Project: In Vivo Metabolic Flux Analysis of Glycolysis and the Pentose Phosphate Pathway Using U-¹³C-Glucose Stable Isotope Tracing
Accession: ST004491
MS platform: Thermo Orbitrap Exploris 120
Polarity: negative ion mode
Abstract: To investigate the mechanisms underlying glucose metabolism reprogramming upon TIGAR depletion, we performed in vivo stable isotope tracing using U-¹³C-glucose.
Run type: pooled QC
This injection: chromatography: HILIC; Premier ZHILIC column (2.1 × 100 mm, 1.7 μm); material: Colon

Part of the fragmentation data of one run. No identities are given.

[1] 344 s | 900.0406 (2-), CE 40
• 60.132;3
• 78.959;5
• 96.970;11
• 140.012;10
• 176.935;4
• 194.947;10
• 201.071;54
• 202.079;100
• 203.087;93
• 237.990;7
• 335.964;6
• 687.584;3

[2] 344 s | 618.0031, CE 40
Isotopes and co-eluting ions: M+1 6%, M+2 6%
• 78.959;6
• 96.970;13
• 140.012;5
• 176.935;4
• 194.947;9
• 201.071;48
• 202.079;100
• 203.087;93
• 237.989;6
• 265.249;3

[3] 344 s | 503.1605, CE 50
• 78.959;8
• 201.072;41
• 202.053;4
• 202.079;100
• 203.087;90

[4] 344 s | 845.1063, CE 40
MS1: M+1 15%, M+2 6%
• 78.959;9
• 140.012;20
• 201.032;3
• 201.071;50
• 202.079;100
• 203.087;97
• 266.809;3
• 281.032;13
• 333.827;3
• 785.738;4

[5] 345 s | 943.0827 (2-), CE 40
• 52.068;3
• 78.959;5
• 88.544;3
• 96.970;12
• 140.012;15
• 201.071;56
• 202.079;100
• 203.087;96
• 237.988;7
• 267.550;3
• 281.028;4
• 379.007;7
• 441.328;3
• 927.711;4
• 1122.669;4
• 1408.385;3

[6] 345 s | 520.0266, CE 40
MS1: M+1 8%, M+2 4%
• 78.959;11
• 96.970;6
• 140.012;7
• 201.071;54
• 202.054;3
• 202.079;100
• 203.087;100

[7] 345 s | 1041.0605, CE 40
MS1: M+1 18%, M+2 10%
• 78.960;6
• 141.910;3
• 201.072;49
• 202.079;100
• 203.087;100
• 237.991;3
• 385.082;3
• 503.421;3

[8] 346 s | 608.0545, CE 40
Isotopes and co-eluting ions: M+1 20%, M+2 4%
• 55.969;3
• 78.959;87
• 96.970;8
• 120.970;5
• 158.926;9
• 166.141;3
• 180.908;4
• 201.071;55
• 201.967;4
• 202.079;100
• 203.087;93
• 241.960;15
• 283.971;6
• 445.053;45
• 464.001;5
• 467.036;24

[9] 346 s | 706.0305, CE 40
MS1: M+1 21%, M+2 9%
• 78.959;18
• 201.071;47
• 202.079;100
• 203.087;94
• 273.060;3
• 348.248;3
• 445.057;11
• 464.002;6
• 561.528;4

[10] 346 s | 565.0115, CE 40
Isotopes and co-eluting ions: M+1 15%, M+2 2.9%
• 78.959;100
• 96.970;19
• 111.020;4
• 120.970;4
• 150.980;4
• 158.925;19
• 180.908;4
• 201.071;29
• 201.968;5
• 202.079;60
• 203.087;66
• 241.961;8
• 272.958;8
• 283.971;5
• 322.044;3
• 323.029;10
• 384.001;6
• 384.986;4
• 445.053;50
• 445.126;3
• 467.037;18

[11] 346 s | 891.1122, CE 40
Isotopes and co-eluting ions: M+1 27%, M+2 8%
• 78.959;60
• 96.970;14
• 158.926;9
• 201.071;46
• 201.968;9
• 202.079;98
• 203.053;4
• 203.087;100
• 272.957;6
• 322.048;5
• 363.048;4
• 383.999;8
• 445.053;66
• 469.418;3

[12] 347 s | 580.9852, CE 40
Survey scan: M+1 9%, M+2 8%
• 53.899;3
• 78.959;31
• 96.970;5
• 110.901;3
• 201.072;47
• 202.079;100
• 203.087;94
• 384.000;5
• 445.055;30

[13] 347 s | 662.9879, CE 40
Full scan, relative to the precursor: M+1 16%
• 78.959;14
• 201.071;50
• 202.079;90
• 203.087;100
• 445.053;8
• 472.454;3

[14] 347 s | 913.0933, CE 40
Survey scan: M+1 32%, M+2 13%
• 78.959;14
• 201.071;59
• 202.079;99
• 203.087;100
• 445.053;12

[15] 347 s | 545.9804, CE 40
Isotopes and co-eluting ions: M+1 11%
• 78.959;13
• 201.072;52
• 202.053;3
• 202.079;94
• 203.087;100
• 426.022;5
• 448.004;4

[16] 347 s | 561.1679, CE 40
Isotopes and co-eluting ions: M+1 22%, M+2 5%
• 78.959;5
• 128.036;6
• 201.071;50
• 202.079;100
• 203.087;98
• 561.170;4

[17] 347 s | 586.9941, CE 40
• 78.959;34
• 96.970;7
• 158.925;11
• 201.049;4
• 201.071;49
• 202.079;98
• 203.087;100
• 425.014;3
• 443.021;6

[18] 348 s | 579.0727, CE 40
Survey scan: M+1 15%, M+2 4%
• 78.959;9
• 96.970;25
• 201.071;50
• 202.079;99
• 203.087;100
• 289.033;16

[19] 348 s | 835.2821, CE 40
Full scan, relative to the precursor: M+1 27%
• 201.072;48
• 202.079;87
• 203.087;100

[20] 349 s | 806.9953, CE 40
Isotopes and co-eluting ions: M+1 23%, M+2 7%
• 78.959;70
• 96.970;4
• 111.020;26
• 158.926;59
• 201.072;49
• 202.079;87
• 203.087;96
• 219.082;4
• 272.959;9
• 305.018;5
• 384.985;6
• 402.995;100

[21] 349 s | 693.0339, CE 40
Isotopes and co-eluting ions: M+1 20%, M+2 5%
• 78.959;4
• 158.926;3
• 201.072;55
• 202.079;100
• 203.087;99
• 402.997;7

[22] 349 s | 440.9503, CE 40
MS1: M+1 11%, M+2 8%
• 78.959;47
• 96.970;13
• 201.072;52
• 202.079;95
• 203.087;100
• 211.001;14
• 323.029;11
• 328.926;12
• 440.952;9

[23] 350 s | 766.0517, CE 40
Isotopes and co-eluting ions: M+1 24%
• 78.959;71
• 96.970;4
• 111.020;21
• 158.926;51
• 201.072;33
• 201.093;3
• 202.079;89
• 203.052;4
• 203.087;79
• 272.958;9
• 305.021;5
• 384.987;9
• 402.996;100

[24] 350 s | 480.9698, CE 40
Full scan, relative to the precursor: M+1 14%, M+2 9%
• 78.959;80
• 96.970;7
• 158.926;18
• 201.071;48
• 201.093;5
• 202.079;100
• 203.087;88
• 203.111;5
• 218.893;5
• 236.904;11
• 256.965;3
• 314.913;7
• 332.924;13
• 383.000;5
• 444.951;69
• 462.966;3

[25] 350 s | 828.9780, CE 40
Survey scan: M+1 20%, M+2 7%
• 78.959;20
• 96.970;3
• 111.020;7
• 158.926;18
• 201.071;45
• 202.079;98
• 203.050;4
• 203.087;100
• 272.960;4
• 402.992;13
• 406.966;6
• 504.942;14

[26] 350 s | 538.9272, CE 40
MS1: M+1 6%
• 69.020;3
• 78.959;25
• 96.970;6
• 110.950;4
• 111.021;5
• 111.084;3
• 158.926;10
• 201.071;56
• 202.079;100
• 203.087;100
• 276.841;5
• 277.698;3
• 323.028;5
• 402.992;15
• 485.365;4
• 520.909;4

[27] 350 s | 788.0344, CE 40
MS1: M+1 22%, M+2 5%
• 55.039;3
• 78.959;52
• 96.970;5
• 111.020;16
• 150.043;4
• 158.926;30
• 201.071;47
• 202.079;100
• 203.087;99
• 211.004;4
• 272.957;3
• 305.017;3
• 384.986;4
• 402.995;47
• 442.015;5
• 463.999;9
• 504.948;4

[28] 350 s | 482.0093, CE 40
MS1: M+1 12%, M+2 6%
• 78.959;100
• 96.970;9
• 133.015;4
• 150.043;14
• 198.917;6
• 201.071;46
• 202.079;76
• 203.087;79
• 211.002;10
• 362.052;35
• 366.025;6
• 384.033;42
• 445.957;9

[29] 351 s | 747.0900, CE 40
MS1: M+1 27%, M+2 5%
• 78.959;85
• 96.970;9
• 150.045;3
• 180.908;4
• 201.072;51
• 202.079;98
• 203.052;3
• 203.087;100
• 211.002;18
• 312.948;7
• 362.052;52
• 463.999;50

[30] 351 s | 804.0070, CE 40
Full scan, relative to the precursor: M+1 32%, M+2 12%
• 78.959;21
• 111.021;7
• 117.881;3
• 158.925;14
• 184.942;3
• 201.072;62
• 202.079;100
• 203.087;95
• 402.996;23
• 442.018;3

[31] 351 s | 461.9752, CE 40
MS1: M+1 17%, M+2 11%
• 78.959;18
• 103.036;3
• 178.885;21
• 180.900;11
• 196.895;96
• 196.917;5
• 201.072;52
• 202.079;88
• 203.087;100
• 353.133;3
• 461.977;11

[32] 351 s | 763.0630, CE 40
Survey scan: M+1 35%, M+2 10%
• 78.959;34
• 96.970;5
• 201.071;46
• 202.079;100
• 203.087;93
• 211.002;5
• 362.052;25
• 479.975;8

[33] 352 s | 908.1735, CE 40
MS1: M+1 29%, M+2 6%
• 78.959;31
• 96.970;6
• 150.043;5
• 201.072;53
• 202.079;100
• 203.087;96
• 350.154;3
• 362.052;30
• 623.128;4
• 787.875;3

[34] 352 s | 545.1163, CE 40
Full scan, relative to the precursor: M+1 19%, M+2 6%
• 78.959;39
• 96.970;8
• 122.986;3
• 151.885;3
• 199.052;4
• 201.072;56
• 202.079;98
• 203.087;100
• 362.051;22

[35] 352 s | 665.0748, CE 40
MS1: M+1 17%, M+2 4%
• 78.959;17
• 107.916;3
• 201.071;54
• 202.079;100
• 203.087;95
• 295.958;3
• 320.012;3
• 362.051;12
• 368.010;3
• 384.033;6
• 646.240;4

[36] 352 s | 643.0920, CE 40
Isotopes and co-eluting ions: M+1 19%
• 78.959;10
• 201.071;52
• 202.079;100
• 203.087;98
• 287.009;3
• 362.051;6
• 490.959;4

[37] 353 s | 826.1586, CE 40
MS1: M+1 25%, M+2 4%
• 78.959;16
• 201.071;46
• 202.079;87
• 203.087;100
• 362.052;10

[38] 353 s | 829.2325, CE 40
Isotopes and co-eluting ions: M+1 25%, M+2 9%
• 59.014;3
• 78.959;40
• 96.970;100
• 122.986;6
• 168.044;4
• 201.072;35
• 202.079;72
• 203.087;75
• 280.036;32

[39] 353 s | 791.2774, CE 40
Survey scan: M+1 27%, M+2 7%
• 59.014;33
• 78.959;55
• 96.970;6
• 122.986;20
• 168.043;38
• 201.071;43
• 202.079;100
• 202.953;6
• 203.087;91
• 242.079;22
• 306.053;6
• 323.033;4
• 424.982;4
• 445.092;10

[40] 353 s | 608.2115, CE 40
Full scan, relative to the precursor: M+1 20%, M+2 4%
• 59.014;26
• 70.903;3
• 78.959;37
• 96.970;4
• 122.986;4
• 168.044;25
• 180.145;3
• 201.072;43
• 202.079;100
• 203.087;99
• 217.044;4
• 242.081;7
